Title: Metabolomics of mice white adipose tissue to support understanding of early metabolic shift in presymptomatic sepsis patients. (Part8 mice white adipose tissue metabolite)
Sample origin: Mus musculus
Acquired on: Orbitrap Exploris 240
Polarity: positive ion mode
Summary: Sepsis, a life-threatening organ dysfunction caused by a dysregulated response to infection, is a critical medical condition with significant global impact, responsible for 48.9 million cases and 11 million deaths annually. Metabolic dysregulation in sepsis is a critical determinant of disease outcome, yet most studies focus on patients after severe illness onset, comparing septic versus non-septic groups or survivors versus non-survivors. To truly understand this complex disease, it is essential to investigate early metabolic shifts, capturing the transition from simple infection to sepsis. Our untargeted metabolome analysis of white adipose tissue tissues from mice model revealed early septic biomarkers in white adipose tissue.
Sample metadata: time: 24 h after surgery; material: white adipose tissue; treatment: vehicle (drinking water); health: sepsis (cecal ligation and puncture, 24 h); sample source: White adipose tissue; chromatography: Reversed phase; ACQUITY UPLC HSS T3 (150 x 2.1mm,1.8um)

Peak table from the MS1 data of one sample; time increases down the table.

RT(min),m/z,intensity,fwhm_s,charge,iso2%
9.51,151.112,1.1e5,14,-,-
9.51,557.348,9.4e4,11,-,-
9.51,257.247,8.2e4,5,-,-
9.51,281.912,7.4e4,4,-,-
9.51,239.200,7.1e4,7,-,-
9.51,467.875,7.1e4,4,-,-
9.52,704.516,1.2e5,3,-,-
9.52,246.862,8.1e4,16,-,-
9.53,616.462,2.6e5,5,-,-
9.53,660.489,2.0e5,4,-,-
9.53,395.277,1.9e5,3,-,-
9.53,601.440,1.7e5,14,2,-
9.53,397.292,1.4e5,7,-,-
9.53,537.536,8.7e4,11,-,-
9.53,526.432,8.6e4,9,-,-
9.53,144.983,8.3e4,17,-,-
9.55,329.160,8.3e5,4,1,-
9.55,572.437,2.7e5,4,-,-
9.55,269.209,2.7e5,5,-,-
9.55,264.253,2.3e5,3,-,-
9.55,280.225,2.0e5,7,-,-
9.55,225.132,9.8e4,20,-,-
9.55,85.101,9.5e4,5,-,-
9.55,237.185,9.0e4,5,-,-
9.56,528.411,4.2e5,3,-,-
9.56,361.222,2.1e5,5,-,-
9.56,404.373,9.9e4,10,-,-
9.56,579.361,9.5e4,12,-,-
9.56,143.070,9.3e4,7,-,-
9.56,449.079,9.2e4,3,-,-
9.56,472.780,8.7e4,10,-,-
9.57,484.384,4.9e5,4,1,-
9.57,409.329,3.0e5,14,1,-
9.57,387.347,1.8e5,14,-,-
9.57,115.039,1.4e5,7,-,-
9.57,259.246,1.3e5,5,-,-
9.57,535.335,1.1e5,10,-,-
9.58,396.332,7.2e5,4,1,-
9.58,352.306,6.0e5,4,-,-
9.58,440.358,5.8e5,4,1,-
